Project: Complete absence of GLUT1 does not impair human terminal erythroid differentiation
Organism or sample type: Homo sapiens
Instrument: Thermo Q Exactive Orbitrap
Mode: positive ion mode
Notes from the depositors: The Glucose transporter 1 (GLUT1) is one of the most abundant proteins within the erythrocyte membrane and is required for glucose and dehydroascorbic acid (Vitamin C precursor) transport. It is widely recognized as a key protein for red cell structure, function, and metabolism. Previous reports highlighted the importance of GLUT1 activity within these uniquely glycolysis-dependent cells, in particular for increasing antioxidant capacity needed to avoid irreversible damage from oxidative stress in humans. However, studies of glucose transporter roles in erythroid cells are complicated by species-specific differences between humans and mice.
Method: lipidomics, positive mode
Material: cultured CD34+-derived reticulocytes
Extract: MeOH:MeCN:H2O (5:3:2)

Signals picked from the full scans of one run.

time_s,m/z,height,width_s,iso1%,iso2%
270,282.1698,2.3e4,16,-,-
270,721.4127,2.1e4,12,-,-
271,284.1857,4.5e4,84,-,-
271,274.1647,4.3e4,94,-,-
271,468.2646,3.6e4,77,-,-
271,301.1647,3.0e4,67,-,-
271,235.1327,2.9e4,23,-,-
271,245.0561,2.8e4,55,-,-
271,287.1487,2.5e4,14,-,-
272,360.2083,8.0e4,86,-,-
272,297.1696,4.5e4,91,-,-
272,277.1433,4.0e4,84,-,-
272,177.0910,3.2e4,81,-,-
272,307.1902,3.2e4,76,-,-
272,424.3631,2.5e4,18,-,-
272,255.1032,2.4e4,16,-,-
272,199.1804,2.4e4,17,-,-
272,144.1382,2.0e4,7,-,-
274,288.0658,7.5e4,64,-,-
274,243.1591,2.8e4,84,-,-
274,321.2058,2.6e4,26,-,-
274,762.4570,2.5e4,14,-,-
274,679.3665,2.4e4,13,-,-
275,493.4078,2.7e4,26,-,-
275,147.1167,2.3e4,16,-,-
275,211.1691,2.1e4,9,-,-
276,137.0961,7.2e4,97,-,-
276,212.1282,2.9e4,82,-,-
276,357.1905,2.5e4,18,-,-
276,234.1335,2.4e4,20,-,-
277,209.2011,8.8e4,161,-,-
277,642.3421,8.6e4,82,-,-
277,334.1859,7.7e4,87,-,-
277,163.0753,6.5e4,130,-,-
277,318.1910,5.3e4,95,-,-
277,199.0965,4.1e4,95,-,-
277,181.1699,3.6e4,110,-,-
277,575.3197,3.4e4,77,-,-
277,430.2433,2.9e4,60,-,-
277,239.2005,2.7e4,88,-,-
277,355.2849,2.3e4,7,-,-
277,132.1432,2.2e4,8,-,-
279,212.0372,1.1e5,63,-,-
279,202.0923,1.0e5,50,-,-
279,267.1590,7.0e4,85,-,-
279,210.0841,6.0e4,107,-,-
279,262.1498,5.7e4,47,-,-
279,155.1066,5.5e4,106,-,-
279,199.1693,4.5e4,102,-,-
279,420.3187,4.5e4,108,-,-
279,248.0504,4.3e4,74,-,-
279,253.1434,4.1e4,89,-,-
279,538.3168,3.8e4,81,-,-
279,493.2583,3.8e4,81,-,-
279,285.1695,3.7e4,89,-,-
279,149.0961,3.0e4,91,-,-
279,394.2435,2.9e4,56,-,-
279,464.9523,2.6e4,7,-,-
279,570.4560,2.4e4,16,-,-
279,161.1324,2.4e4,9,-,-
279,267.2317,2.3e4,17,-,-
279,240.1228,2.3e4,23,-,-
279,440.3586,2.1e4,9,-,-
280,204.0197,1.2e5,73,-,-
280,419.2260,7.5e4,81,-,-
280,208.1180,6.8e4,77,-,-
280,183.0782,6.7e4,111,-,-
280,430.2588,6.6e4,87,-,-
280,230.0239,4.7e4,68,-,-
280,433.3310,4.2e4,103,-,-
280,170.1651,4.2e4,102,-,-
280,327.1801,3.0e4,70,-,-
280,209.1277,2.9e4,76,-,-
280,433.0046,2.8e4,8,-,-
280,332.2066,2.6e4,63,-,-
280,231.1590,2.5e4,27,-,-
280,283.1165,2.1e4,12,-,-
281,313.1433,1.2e5,107,22,-
281,290.1597,9.8e4,80,-,-
281,231.0683,5.2e4,67,-,-
281,142.1420,3.5e4,85,-,-
281,374.2172,3.3e4,76,-,-
281,295.1903,3.3e4,94,-,-
281,187.0965,3.2e4,86,-,-
281,227.1640,3.1e4,81,-,-
281,295.1539,3.0e4,67,-,-
281,323.1851,3.0e4,89,-,-
281,254.1750,2.6e4,65,-,-
281,153.1022,2.5e4,33,-,-
281,244.1541,2.5e4,8,-,-
281,259.1903,2.2e4,16,-,-
283,190.1074,5.3e4,78,-,-
283,199.1329,3.7e4,101,-,-
283,315.1802,3.0e4,80,-,-
283,153.0546,2.5e4,16,-,-
283,272.1492,2.5e4,70,-,-
283,313.2371,2.4e4,57,-,-
283,149.1324,2.2e4,9,-,-
284,678.3631,5.7e4,82,-,-
285,256.1840,7.6e4,121,-,-
285,469.0922,5.9e4,39,-,-
285,435.1417,4.5e4,43,-,-
285,470.0901,4.0e4,51,-,-
285,343.2953,3.8e4,48,-,-
285,505.0827,2.7e4,44,-,-
287,236.0725,1.5e5,5,-,-
287,211.1935,1.3e5,52,-,-
287,263.1600,1.3e5,7,-,-
287,180.1019,1.1e5,52,-,-
287,255.1033,8.3e4,5,-,-
287,263.0914,6.4e4,26,-,-
287,332.3309,5.8e4,35,-,-
287,227.2062,5.5e4,57,-,-
287,451.1192,5.0e4,31,-,-
287,166.0863,4.9e4,87,-,-
287,326.3780,4.5e4,59,-,-
287,213.1905,4.5e4,47,-,-
287,304.2998,4.3e4,106,-,-
287,222.0649,4.0e4,9,-,-
287,277.2848,3.8e4,30,-,-
287,164.0918,3.1e4,35,-,-
288,182.0222,1.5e5,6,-,-
288,200.0958,1.4e5,5,-,-
288,216.0530,1.4e5,6,-,-
288,217.1113,1.3e5,5,-,-
288,221.2224,1.3e5,6,-,-
288,158.9725,1.2e5,8,-,-
288,159.0328,1.2e5,5,-,-
288,206.9920,1.2e5,5,-,-
288,219.1268,1.2e5,5,-,-
288,226.0228,1.2e5,5,-,-
288,179.0477,9.7e4,7,-,-
288,211.0124,9.2e4,7,-,-
288,157.9909,9.0e4,6,-,-
288,260.1539,8.8e4,7,-,-
288,217.0117,8.7e4,39,-,-
288,241.0860,7.9e4,5,-,-
288,216.9813,7.6e4,7,-,-
288,175.9853,7.5e4,6,-,-
288,175.0642,7.1e4,5,-,-
288,237.0631,6.8e4,5,-,-
288,184.0178,6.7e4,5,-,-
288,186.0795,6.4e4,5,-,-
288,215.9834,6.3e4,5,-,-
288,127.1231,6.2e4,40,-,-
288,368.4252,6.1e4,6,-,-
288,198.0803,5.9e4,5,-,-
288,158.0489,5.8e4,5,-,-
288,236.0122,5.8e4,5,-,-
288,177.0799,5.5e4,5,-,-
288,172.9757,5.3e4,9,-,-
288,175.9547,5.1e4,8,-,-
288,174.9568,4.7e4,7,-,-
288,236.0425,4.5e4,39,-,-
288,244.0605,4.4e4,18,-,-
288,176.9830,3.6e4,10,-,-
288,327.2718,2.7e4,5,-,-
288,144.9836,2.6e4,9,-,-
289,202.9942,1.3e5,6,-,-
289,160.0065,1.1e5,6,-,-
289,193.1912,9.6e4,5,-,-
289,176.9967,8.9e4,5,-,-
289,143.9809,8.8e4,6,-,-
289,142.9912,8.7e4,5,-,-
289,159.9701,7.9e4,6,-,-
289,239.9777,7.5e4,5,-,-
289,365.1056,7.2e4,5,-,-
289,380.1830,6.5e4,5,-,-
289,398.1937,4.9e4,4,-,-
289,129.1024,4.1e4,5,-,-
289,616.1764,4.1e4,6,-,-
290,231.2180,1.3e5,4,-,-
290,280.9542,8.4e4,4,-,-
290,202.2278,7.2e4,5,-,-
290,145.0972,6.7e4,4,-,-
290,213.2074,5.4e4,5,-,-
290,760.5843,2.9e4,6,-,-
290,414.2698,2.8e4,9,-,-
292,377.2761,3.5e4,5,-,-
293,205.0651,4.6e4,8,-,-
293,265.1228,4.4e4,6,-,-
293,231.0838,2.3e4,6,-,-
